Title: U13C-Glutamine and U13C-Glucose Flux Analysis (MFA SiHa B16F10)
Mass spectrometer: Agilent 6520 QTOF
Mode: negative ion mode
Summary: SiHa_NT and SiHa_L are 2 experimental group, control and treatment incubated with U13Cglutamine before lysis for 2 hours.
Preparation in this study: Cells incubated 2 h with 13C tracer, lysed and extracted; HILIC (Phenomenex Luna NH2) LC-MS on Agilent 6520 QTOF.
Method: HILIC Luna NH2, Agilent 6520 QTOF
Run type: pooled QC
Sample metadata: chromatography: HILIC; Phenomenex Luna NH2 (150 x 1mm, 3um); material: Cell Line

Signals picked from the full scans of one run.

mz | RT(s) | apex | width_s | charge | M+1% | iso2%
348.890 | 892 | 2.0e3 | 27 | - | - | -
358.117 | 892 | 1.9e3 | 28 | - | - | -
358.018 | 892 | 1.5e3 | 19 | - | - | -
154.065 | 892 | 1.2e3 | 8 | - | - | -
95.964 | 893 | 3.2e3 | 23 | - | - | -
358.112 | 893 | 2.0e3 | 11 | - | - | -
214.939 | 893 | 1.5e3 | 14 | - | - | -
193.058 | 893 | 1.4e3 | 19 | - | - | -
279.051 | 894 | 2.0e3 | 20 | - | - | -
200.903 | 894 | 1.3e3 | 29 | - | - | -
306.063 | 894 | 1.3e3 | 6 | - | - | -
340.914 | 895 | 1.2e3 | 7 | - | - | -
263.004 | 896 | 1.7e3 | 6 | - | - | -
198.964 | 896 | 1.5e3 | 28 | - | - | -
297.107 | 899 | 1.6e3 | 21 | - | - | -
390.135 | 899 | 1.1e3 | 35 | - | - | -
256.902 | 900 | 2.5e3 | 17 | - | - | -
416.269 | 900 | 1.6e3 | 101 | - | - | -
228.934 | 901 | 1.4e3 | 35 | - | - | -
277.125 | 901 | 1.2e3 | 36 | - | - | -
178.980 | 901 | 1.2e3 | 7 | - | - | -
286.911 | 903 | 1.6e3 | 10 | - | - | -
249.039 | 903 | 1.3e3 | 7 | - | - | -
291.104 | 904 | 1.4e3 | 17 | - | - | -
432.264 | 904 | 1.3e3 | 39 | - | - | -
176.932 | 906 | 2.4e3 | 56 | - | - | -
289.064 | 906 | 1.8e3 | 14 | - | - | -
247.048 | 907 | 3.1e3 | 37 | 1 | 20 | -
137.938 | 907 | 1.2e3 | 45 | - | - | -
445.056 | 908 | 1.4e3 | 13 | - | - | -
289.117 | 909 | 1.6e3 | 12 | - | - | -
253.023 | 910 | 2.8e3 | 88 | - | - | -
216.921 | 911 | 1.3e3 | 52 | - | - | -
447.276 | 912 | 1.2e3 | 32 | - | - | -
258.921 | 913 | 2.3e3 | 22 | - | - | -
216.925 | 914 | 1.4e3 | 11 | - | - | -
274.062 | 914 | 1.3e3 | 11 | - | - | -
155.950 | 915 | 3.9e3 | 133 | - | - | -
138.942 | 915 | 2.2e3 | 11 | - | - | -
255.026 | 915 | 1.3e3 | 17 | - | - | -
983.002 | 915 | 1.2e3 | 118 | - | - | -
196.995 | 916 | 1.9e3 | 71 | - | - | -
233.926 | 917 | 2.8e3 | 39 | - | - | -
249.042 | 917 | 1.4e3 | 22 | - | - | -
210.925 | 917 | 1.3e3 | 11 | - | - | -
345.092 | 918 | 1.2e3 | 33 | - | - | -
325.025 | 920 | 2.2e3 | 34 | - | - | -
234.925 | 921 | 2.3e3 | 45 | - | - | -
285.101 | 921 | 1.7e3 | 15 | - | - | -
293.894 | 921 | 1.5e3 | 38 | - | - | -
275.110 | 922 | 1.7e3 | 11 | - | - | -
288.915 | 922 | 1.7e3 | 21 | - | - | -
310.903 | 923 | 3.0e3 | 55 | - | - | -
254.909 | 923 | 1.8e3 | 86 | - | - | -
416.273 | 923 | 1.3e3 | 12 | - | - | -
204.917 | 923 | 1.3e3 | 15 | - | - | -
214.919 | 924 | 1.4e3 | 38 | - | - | -
208.936 | 925 | 2.0e3 | 38 | - | - | -
286.914 | 926 | 3.2e3 | 27 | - | - | -
154.030 | 926 | 2.0e3 | 19 | - | - | -
274.888 | 926 | 1.4e3 | 22 | - | - | -
304.063 | 926 | 1.3e3 | 37 | - | - | -
208.075 | 927 | 1.5e3 | 8 | - | - | -
210.930 | 928 | 1.6e3 | 12 | - | - | -
335.908 | 928 | 1.2e3 | 17 | - | - | -
314.030 | 929 | 3.9e3 | 12 | - | - | -
473.289 | 929 | 1.4e3 | 33 | - | - | -
314.026 | 930 | 4.0e3 | 10 | - | - | -
195.036 | 930 | 1.7e3 | 26 | - | - | -
475.296 | 930 | 1.3e3 | 31 | - | - | -
511.128 | 931 | 1.6e3 | 25 | - | - | -
196.996 | 932 | 1.2e3 | 10 | - | - | -
1001.924 | 932 | 1.2e3 | 17 | - | - | -
473.283 | 933 | 1.4e3 | 8 | - | - | -
442.114 | 934 | 2.9e3 | 14 | - | - | -
145.063 | 934 | 1.5e3 | 49 | - | - | -
255.236 | 934 | 1.3e3 | 33 | - | - | -
333.077 | 935 | 2.8e3 | 17 | - | - | -
351.046 | 935 | 2.8e3 | 20 | - | - | -
145.098 | 935 | 1.6e3 | 36 | - | - | -
332.073 | 935 | 1.6e3 | 17 | - | - | -
238.081 | 935 | 1.5e3 | 23 | - | - | -
185.059 | 935 | 1.1e3 | 16 | - | - | -
651.117 | 936 | 2.3e3 | 16 | - | - | -
638.151 | 936 | 2.2e3 | 17 | - | - | -
352.046 | 936 | 2.1e3 | 33 | 1 | 35 | -
377.194 | 936 | 1.2e3 | 18 | - | - | -
260.090 | 937 | 3.6e3 | 20 | - | - | -
160.009 | 937 | 3.3e3 | 22 | - | - | -
431.232 | 937 | 3.1e3 | 19 | - | - | -
146.044 | 937 | 2.0e3 | 17 | - | - | -
639.155 | 937 | 1.8e3 | 15 | - | - | -
345.035 | 937 | 1.6e3 | 24 | - | - | -
184.111 | 937 | 1.5e3 | 20 | - | - | -
127.052 | 937 | 1.2e3 | 19 | - | - | -
276.102 | 937 | 1.2e3 | 30 | - | - | -
488.028 | 938 | 2.5e3 | 21 | - | - | -
695.080 | 938 | 2.0e3 | 20 | - | - | -
701.090 | 938 | 1.8e3 | 21 | 1 | 38 | 37
277.111 | 938 | 1.5e3 | 20 | - | - | -
410.054 | 939 | 2.2e3 | 23 | - | - | -
640.158 | 939 | 2.1e3 | 18 | - | - | -
673.099 | 939 | 2.1e3 | 18 | 1 | 39 | 34
271.099 | 939 | 2.0e3 | 16 | - | - | -
197.057 | 939 | 1.9e3 | 19 | - | - | -
155.083 | 939 | 1.8e3 | 19 | - | - | -
570.090 | 939 | 1.5e3 | 24 | 1 | 39 | 33
179.047 | 939 | 1.3e3 | 21 | - | - | -
167.048 | 939 | 1.3e3 | 23 | - | - | -
198.090 | 939 | 1.1e3 | 7 | - | - | -
312.096 | 940 | 2.7e3 | 25 | - | - | -
331.068 | 940 | 2.4e3 | 25 | - | - | -
444.023 | 940 | 1.4e3 | 16 | - | - | -
405.158 | 940 | 1.3e3 | 25 | - | - | -
177.036 | 941 | 3.6e3 | 29 | - | - | -
313.093 | 941 | 2.1e3 | 21 | - | - | -
238.084 | 941 | 1.5e3 | 9 | - | - | -
181.061 | 941 | 1.3e3 | 16 | - | - | -
314.031 | 942 | 2.7e3 | 14 | - | - | -
283.265 | 942 | 1.8e3 | 31 | - | - | -
346.033 | 942 | 1.5e3 | 22 | - | - | -
229.092 | 942 | 1.2e3 | 5 | - | - | -
372.024 | 943 | 4.0e3 | 30 | - | - | -
274.094 | 943 | 3.2e3 | 27 | - | - | -
210.090 | 943 | 2.4e3 | 19 | - | - | -
264.009 | 943 | 1.8e3 | 37 | - | - | -
153.068 | 943 | 1.5e3 | 21 | - | - | -
387.997 | 943 | 1.4e3 | 26 | - | - | -
265.003 | 943 | 1.1e3 | 23 | - | - | -
343.213 | 944 | 2.5e3 | 22 | - | - | -
641.205 | 944 | 1.7e3 | 19 | - | - | -
145.060 | 944 | 1.6e3 | 18 | - | - | -
275.105 | 945 | 2.4e3 | 23 | - | - | -
436.972 | 945 | 2.0e3 | 35 | - | - | -
289.065 | 945 | 1.9e3 | 6 | - | - | -
667.192 | 945 | 1.7e3 | 22 | 1 | 45 | -
432.258 | 945 | 1.4e3 | 26 | - | - | -
388.001 | 945 | 1.4e3 | 14 | - | - | -
141.065 | 945 | 1.3e3 | 11 | - | - | -
193.057 | 946 | 2.0e3 | 58 | - | - | -
529.169 | 946 | 1.5e3 | 8 | - | - | -
211.084 | 946 | 1.5e3 | 19 | - | - | -
440.874 | 946 | 1.1e3 | 31 | - | - | -
370.870 | 947 | 1.4e3 | 23 | - | - | -
396.867 | 948 | 2.3e3 | 39 | 1 | 30 | -
233.051 | 948 | 2.0e3 | 12 | - | - | -
265.150 | 948 | 1.9e3 | 64 | - | - | -
199.971 | 948 | 1.8e3 | 14 | - | - | -
432.266 | 948 | 1.3e3 | 45 | - | - | -
176.931 | 949 | 2.2e3 | 33 | - | - | -
195.037 | 949 | 2.0e3 | 7 | - | - | -
234.926 | 949 | 1.9e3 | 23 | - | - | -
315.182 | 949 | 1.4e3 | 12 | - | - | -
235.175 | 949 | 1.2e3 | 19 | - | - | -
243.103 | 949 | 1.2e3 | 12 | - | - | -
274.884 | 950 | 1.2e3 | 26 | - | - | -
318.145 | 951 | 1.5e3 | 19 | - | - | -
196.995 | 951 | 1.4e3 | 10 | - | - | -
379.143 | 951 | 1.4e3 | 13 | - | - | -
361.190 | 951 | 1.1e3 | 51 | - | - | -
297.172 | 952 | 4.0e3 | 18 | 1 | 24 | -
122.970 | 952 | 2.3e3 | 34 | - | - | -
660.132 | 952 | 1.9e3 | 18 | - | - | -
211.089 | 952 | 1.5e3 | 6 | - | - | -
137.939 | 952 | 1.2e3 | 34 | - | - | -
231.099 | 953 | 3.4e3 | 5 | - | - | -
454.114 | 953 | 3.1e3 | 22 | 1 | 36 | -
259.127 | 953 | 2.2e3 | 10 | - | - | -
338.898 | 953 | 1.3e3 | 25 | - | - | -
293.109 | 953 | 1.2e3 | 11 | - | - | -
337.901 | 954 | 1.6e3 | 50 | - | - | -
156.951 | 955 | 3.8e3 | 33 | - | - | -
275.107 | 955 | 2.3e3 | 25 | - | - | -
271.103 | 955 | 2.2e3 | 9 | - | - | -
253.025 | 955 | 2.0e3 | 23 | - | - | -
416.273 | 955 | 1.4e3 | 52 | - | - | -
186.977 | 955 | 1.3e3 | 17 | - | - | -
217.094 | 955 | 1.3e3 | 11 | - | - | -
254.907 | 956 | 1.9e3 | 32 | - | - | -
253.021 | 956 | 1.6e3 | 20 | - | - | -
243.160 | 956 | 1.2e3 | 6 | - | - | -
473.285 | 956 | 1.2e3 | 14 | - | - | -
604.996 | 957 | 2.6e3 | 13 | 1 | 45 | 32
603.045 | 957 | 1.5e3 | 17 | - | - | -
405.166 | 957 | 1.3e3 | 7 | - | - | -
216.924 | 957 | 1.3e3 | 26 | - | - | -
293.113 | 957 | 1.2e3 | 8 | - | - | -
662.151 | 957 | 1.2e3 | 13 | - | - | -
203.070 | 958 | 3.3e3 | 17 | - | - | -
285.100 | 958 | 2.4e3 | 117 | - | - | -
253.075 | 958 | 2.2e3 | 18 | - | - | -
254.075 | 958 | 1.2e3 | 13 | - | - | -
273.121 | 960 | 2.1e3 | 12 | - | - | -
115.078 | 960 | 2.0e3 | 13 | - | - | -
351.097 | 960 | 2.0e3 | 12 | - | - | -
202.070 | 960 | 1.6e3 | 18 | - | - | -
585.036 | 960 | 1.5e3 | 21 | - | - | -
282.097 | 960 | 1.4e3 | 11 | - | - | -
391.009 | 960 | 1.4e3 | 18 | - | - | -
145.095 | 960 | 1.2e3 | 16 | - | - | -
